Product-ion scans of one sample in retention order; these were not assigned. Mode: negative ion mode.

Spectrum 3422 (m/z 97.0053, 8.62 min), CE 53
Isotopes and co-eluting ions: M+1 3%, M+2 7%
idx | Product m/z | int
1 | 57.2176 | 0.01
2 | 58.1580 | 0.01
3 | 70.9893 | 0.01
4 | 79.2282 | 0.01
5 | 97.0054 | 1.00

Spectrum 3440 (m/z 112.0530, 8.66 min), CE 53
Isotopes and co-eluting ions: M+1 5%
idx | Product m/z | int
1 | 50.4055 | 0.02
2 | 51.1103 | 0.02
3 | 53.4074 | 0.02
4 | 55.7889 | 0.02
5 | 60.9070 | 0.03
6 | 85.1290 | 0.03
7 | 112.0532 | 1.00

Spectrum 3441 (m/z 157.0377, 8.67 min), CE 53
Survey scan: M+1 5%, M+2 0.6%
idx | Product m/z | int
1 | 91.9757 | 0.39
2 | 97.0051 | 0.47
3 | 99.0098 | 1.00
4 | 114.0317 | 0.45
5 | 116.0364 | 0.73

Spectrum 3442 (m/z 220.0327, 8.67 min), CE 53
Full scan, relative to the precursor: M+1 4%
idx | Product m/z | int
1 | 59.0866 | 0.29
2 | 61.9883 | 1.00
3 | 84.8864 | 0.45
4 | 102.9037 | 0.40

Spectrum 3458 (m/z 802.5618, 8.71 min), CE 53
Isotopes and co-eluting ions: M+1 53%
idx | Product m/z | int
1 | 78.9595 | 1.00
2 | 91.9736 | 0.31
3 | 255.2345 | 0.41
4 | 264.3179 | 0.24
5 | 279.2329 | 0.73
6 | 371.7961 | 0.30
7 | 404.3117 | 0.26
8 | 453.7581 | 0.26
9 | 623.4241 | 0.28
10 | 802.5601 | 0.65

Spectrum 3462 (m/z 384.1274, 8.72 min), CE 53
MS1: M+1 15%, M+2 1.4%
idx | Product m/z | int
1 | 58.0310 | 0.39
2 | 97.0053 | 0.54
3 | 114.0322 | 0.39
4 | 157.0375 | 1.00
5 | 218.0912 | 0.41

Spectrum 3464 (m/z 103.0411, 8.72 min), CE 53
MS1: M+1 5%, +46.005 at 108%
idx | Product m/z | int
1 | 57.0345 | 0.42
2 | 59.0137 | 1.00
3 | 73.0298 | 0.50
4 | 91.9749 | 0.35
5 | 103.0412 | 0.48

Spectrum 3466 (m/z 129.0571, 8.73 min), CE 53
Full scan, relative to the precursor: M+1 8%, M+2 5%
idx | Product m/z | int
1 | 56.3223 | 0.25
2 | 59.4945 | 0.26
3 | 67.5376 | 0.24
4 | 73.3916 | 0.28
5 | 84.9438 | 1.00
6 | 119.9379 | 0.34

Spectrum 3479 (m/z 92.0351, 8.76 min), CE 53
idx | Product m/z | int
1 | 53.9690 | 0.04
2 | 92.0353 | 1.00

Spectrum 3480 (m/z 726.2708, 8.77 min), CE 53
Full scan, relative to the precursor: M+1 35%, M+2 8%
idx | Product m/z | int
1 | 61.9061 | 0.28
2 | 66.0348 | 0.40
3 | 91.9732 | 0.73
4 | 93.0469 | 0.79
5 | 102.0250 | 0.29
6 | 119.9267 | 0.34
7 | 272.0891 | 1.00
8 | 382.9388 | 0.36

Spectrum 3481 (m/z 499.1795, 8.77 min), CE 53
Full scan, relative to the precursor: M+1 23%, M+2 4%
idx | Product m/z | int
1 | 91.9747 | 1.00
2 | 93.0467 | 0.21
3 | 116.1418 | 0.23
4 | 144.8935 | 0.23
5 | 272.0884 | 0.45

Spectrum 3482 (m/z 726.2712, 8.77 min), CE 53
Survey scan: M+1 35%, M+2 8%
idx | Product m/z | int
1 | 91.9732 | 1.00
2 | 113.1437 | 0.82
3 | 235.0238 | 0.97
4 | 273.0938 | 0.91
5 | 294.2037 | 0.94
6 | 478.1046 | 1.00

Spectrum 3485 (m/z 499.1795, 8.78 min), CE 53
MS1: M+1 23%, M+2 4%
idx | Product m/z | int
1 | 91.9739 | 1.00
2 | 91.9789 | 0.22
3 | 128.1030 | 0.26
4 | 486.3670 | 0.23

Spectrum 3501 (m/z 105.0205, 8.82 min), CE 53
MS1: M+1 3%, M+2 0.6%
idx | Product m/z | int
1 | 59.0138 | 0.16
2 | 72.9932 | 0.35
3 | 75.0090 | 0.27
4 | 101.9903 | 0.02
5 | 105.0206 | 1.00

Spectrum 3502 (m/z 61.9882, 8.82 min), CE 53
idx | Product m/z | int
1 | 61.9883 | 1.00

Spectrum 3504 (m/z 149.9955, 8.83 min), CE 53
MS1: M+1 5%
idx | Product m/z | int
1 | 60.5808 | 0.41
2 | 81.7402 | 0.45
3 | 90.2276 | 0.42
4 | 90.2962 | 0.45
5 | 91.9744 | 1.00
6 | 148.2778 | 0.43

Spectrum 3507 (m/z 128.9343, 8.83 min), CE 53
idx | Product m/z | int
1 | 50.3959 | 0.42
2 | 50.4276 | 0.44
3 | 51.0165 | 0.41
4 | 51.5097 | 0.45
5 | 57.5479 | 0.46
6 | 84.2613 | 0.53
7 | 84.9440 | 1.00
8 | 85.1568 | 0.53
9 | 105.0604 | 0.50
10 | 113.3778 | 0.51

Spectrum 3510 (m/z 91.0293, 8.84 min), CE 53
idx | Product m/z | int
1 | 52.5314 | 0.16
2 | 61.9439 | 0.15
3 | 63.6379 | 0.16
4 | 74.1180 | 0.15
5 | 74.9228 | 0.17
6 | 91.0290 | 1.00

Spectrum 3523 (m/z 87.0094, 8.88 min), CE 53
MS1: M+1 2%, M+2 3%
idx | Product m/z | int
1 | 53.8488 | 0.11
2 | 58.2550 | 0.12
3 | 71.4082 | 0.12
4 | 74.6474 | 0.13
5 | 87.0094 | 1.00

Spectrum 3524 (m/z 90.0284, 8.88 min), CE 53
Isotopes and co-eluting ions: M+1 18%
idx | Product m/z | int
1 | 53.9719 | 0.03
2 | 55.4847 | 0.03
3 | 60.3995 | 0.03
4 | 76.4205 | 0.04
5 | 90.0284 | 1.00

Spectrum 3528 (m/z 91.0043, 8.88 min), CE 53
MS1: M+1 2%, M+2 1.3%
idx | Product m/z | int
1 | 58.3390 | 0.88
2 | 69.4861 | 0.78
3 | 83.2478 | 1.00

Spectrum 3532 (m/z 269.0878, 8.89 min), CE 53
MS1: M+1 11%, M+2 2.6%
idx | Product m/z | int
1 | 60.0812 | 0.41
2 | 67.8858 | 0.40
3 | 89.0252 | 1.00
4 | 91.9740 | 0.50
5 | 112.8459 | 0.51
6 | 149.1233 | 0.55

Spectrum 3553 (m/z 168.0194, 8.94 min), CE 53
idx | Product m/z | int
1 | 69.0096 | 0.31
2 | 70.0065 | 0.06
3 | 70.0129 | 0.17
4 | 84.0031 | 0.02
5 | 91.9750 | 0.09
6 | 96.0213 | 0.15
7 | 96.0664 | 0.02
8 | 97.0053 | 0.08
9 | 97.0184 | 0.08
10 | 97.0248 | 0.21
11 | 98.0088 | 0.06
12 | 124.0166 | 0.38
13 | 125.0206 | 1.00
14 | 143.0305 | 0.06
15 | 147.9954 | 0.02
16 | 149.9661 | 0.02

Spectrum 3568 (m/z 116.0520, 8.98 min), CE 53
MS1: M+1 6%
idx | Product m/z | int
1 | 58.0020 | 0.01
2 | 70.0844 | 0.02
3 | 91.9744 | 0.05
4 | 97.9887 | 0.02
5 | 116.0521 | 1.00

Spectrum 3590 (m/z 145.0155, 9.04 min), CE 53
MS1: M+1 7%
idx | Product m/z | int
1 | 89.0983 | 0.38
2 | 91.9763 | 1.00
3 | 101.0255 | 0.50
4 | 126.9212 | 0.42

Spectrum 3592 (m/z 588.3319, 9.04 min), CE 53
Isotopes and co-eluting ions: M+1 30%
idx | Product m/z | int
1 | 59.0137 | 0.08
2 | 78.9594 | 0.91
3 | 91.9756 | 0.04
4 | 152.9969 | 0.05
5 | 168.0437 | 0.03
6 | 303.2333 | 0.04
7 | 304.2368 | 0.09
8 | 528.3118 | 0.06
9 | 529.3130 | 1.00

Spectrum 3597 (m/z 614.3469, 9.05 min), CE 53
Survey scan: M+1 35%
idx | Product m/z | int
1 | 59.0137 | 0.04
2 | 78.9594 | 1.00
3 | 79.9691 | 0.02
4 | 91.9757 | 0.05
5 | 152.9974 | 0.04
6 | 168.0439 | 0.05
7 | 224.0705 | 0.03
8 | 226.0170 | 0.02
9 | 431.8313 | 0.02
10 | 554.3245 | 0.64
11 | 614.3473 | 0.64

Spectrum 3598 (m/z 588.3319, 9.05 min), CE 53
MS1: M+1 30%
idx | Product m/z | int
1 | 58.9271 | 0.02
2 | 59.0137 | 0.05
3 | 78.9594 | 1.00
4 | 80.9638 | 0.04
5 | 91.9731 | 0.04
6 | 107.8533 | 0.02
7 | 116.8914 | 0.02
8 | 152.9973 | 0.04
9 | 168.0439 | 0.05
10 | 209.7922 | 0.02
11 | 305.2488 | 0.36
12 | 460.0088 | 0.02
13 | 529.3131 | 0.04
14 | 530.3217 | 0.82

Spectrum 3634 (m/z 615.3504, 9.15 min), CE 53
idx | Product m/z | int
1 | 78.9593 | 1.00
2 | 91.9743 | 0.33
3 | 103.9678 | 0.32
4 | 122.0850 | 0.31
5 | 124.9643 | 0.36

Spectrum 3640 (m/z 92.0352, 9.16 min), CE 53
idx | Product m/z | int
1 | 52.3056 | 0.06
2 | 53.3881 | 0.05
3 | 66.7118 | 0.07
4 | 67.8122 | 0.08
5 | 92.0354 | 1.00

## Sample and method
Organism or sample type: Rattus norvegicus
Acquired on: Thermo Q Exactive Orbitrap
Health: control (group housed)
Treatment: vehicle (saline)
Material: serum
Time: 3 weeks treatment
Run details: group: Control; chromatography: HILIC; SeQuant ZIC-HILIC (150 x 2.1mm,5um)
Dataset: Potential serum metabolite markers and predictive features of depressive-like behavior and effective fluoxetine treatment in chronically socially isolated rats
